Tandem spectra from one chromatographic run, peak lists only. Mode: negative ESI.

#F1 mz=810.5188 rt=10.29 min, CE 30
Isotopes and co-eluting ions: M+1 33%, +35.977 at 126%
[188.4818,1000]

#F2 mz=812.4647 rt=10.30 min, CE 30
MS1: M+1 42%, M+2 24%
[412.4843,180]
[776.4443,1000]
[812.4646,764]

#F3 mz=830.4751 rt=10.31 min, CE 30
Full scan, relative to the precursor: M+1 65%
[116.9282,1000]

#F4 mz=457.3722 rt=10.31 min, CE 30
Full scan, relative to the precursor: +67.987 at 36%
[313.2597,314]
[385.3141,1000]
[457.3745,404]

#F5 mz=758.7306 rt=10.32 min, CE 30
[119.0349,72]
[179.0563,80]
[532.4747,406]
[550.4852,176]
[712.5378,1000]

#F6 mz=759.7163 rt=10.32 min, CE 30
[119.0344,60]
[179.0568,59]
[532.4763,89]
[533.4781,347]
[551.4868,129]
[713.5413,1000]
[713.7088,42]

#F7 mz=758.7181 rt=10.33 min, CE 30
[119.0349,65]
[179.0562,66]
[532.4743,351]
[550.4847,141]
[712.5388,1000]

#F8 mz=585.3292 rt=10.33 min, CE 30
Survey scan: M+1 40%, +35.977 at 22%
[159.0848,1000]
[171.0583,59]

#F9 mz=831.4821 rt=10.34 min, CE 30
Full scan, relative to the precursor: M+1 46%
[116.9278,1000]
[117.9283,359]

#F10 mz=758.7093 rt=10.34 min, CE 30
[119.0345,48]
[179.0563,53]
[532.4741,344]
[550.4854,175]
[712.5389,1000]

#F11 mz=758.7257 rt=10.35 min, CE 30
[119.0343,45]
[179.0555,72]
[271.2271,42]
[532.4739,383]
[550.4834,151]
[712.5386,1000]

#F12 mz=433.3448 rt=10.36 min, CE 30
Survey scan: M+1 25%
[265.1574,472]
[433.3452,1000]

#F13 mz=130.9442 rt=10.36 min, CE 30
[100.9331,1000]

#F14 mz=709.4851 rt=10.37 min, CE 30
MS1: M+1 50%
[279.2336,1000]
[709.4832,149]

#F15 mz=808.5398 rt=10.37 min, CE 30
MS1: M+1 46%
[712.5381,1000]
[808.5416,260]

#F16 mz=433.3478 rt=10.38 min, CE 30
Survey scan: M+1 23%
[152.9951,644]
[265.1588,368]
[433.3481,1000]

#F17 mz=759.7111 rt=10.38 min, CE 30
[179.0565,46]
[532.4766,65]
[533.4774,375]
[551.4886,146]
[713.5414,1000]

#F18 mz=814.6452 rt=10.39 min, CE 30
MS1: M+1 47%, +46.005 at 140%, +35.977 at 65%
[410.3641,1000]

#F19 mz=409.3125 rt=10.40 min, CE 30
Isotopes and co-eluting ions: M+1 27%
[409.3109,1000]

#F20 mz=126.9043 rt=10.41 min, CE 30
[126.9043,1000]

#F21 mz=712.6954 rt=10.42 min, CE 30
[113.0234,79]
[119.0339,69]
[179.0554,242]
[271.2290,91]
[278.2490,92]
[532.4760,1000]
[550.4857,551]

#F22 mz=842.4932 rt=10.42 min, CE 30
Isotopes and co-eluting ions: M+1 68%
[128.9496,1000]

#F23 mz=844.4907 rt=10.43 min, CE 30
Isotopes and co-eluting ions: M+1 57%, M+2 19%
[100.9331,363]
[130.9437,1000]

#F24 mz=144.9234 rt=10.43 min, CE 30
[100.9339,1000]

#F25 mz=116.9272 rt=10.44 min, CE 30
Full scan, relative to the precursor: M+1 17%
[100.9260,1000]

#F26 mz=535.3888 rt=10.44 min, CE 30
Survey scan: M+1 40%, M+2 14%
[489.3763,1000]

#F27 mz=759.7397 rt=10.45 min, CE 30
[113.0235,44]
[119.0344,56]
[143.0351,46]
[533.4785,375]
[550.4853,41]
[551.4876,140]
[712.5374,62]
[713.5417,1000]

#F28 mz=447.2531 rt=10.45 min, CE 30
[279.2345,1000]

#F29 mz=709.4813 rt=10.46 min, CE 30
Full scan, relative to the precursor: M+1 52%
[279.2329,1000]
[709.4818,86]

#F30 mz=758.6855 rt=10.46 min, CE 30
[119.0345,80]
[179.0562,74]
[532.4744,413]
[550.4843,171]
[712.5383,1000]

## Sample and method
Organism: Ipomoea batatas
Acquired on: Shimadzu LCMS-9030
Strain: Jane
Extract: 80% methanol
Material: leaves
Method: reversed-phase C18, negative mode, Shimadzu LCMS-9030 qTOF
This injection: sample source: leaves Biological Replication; chromatography: Reversed phase; Shim pack Velox C18 (100 x 2.1 mm, 2.7 um)
Project: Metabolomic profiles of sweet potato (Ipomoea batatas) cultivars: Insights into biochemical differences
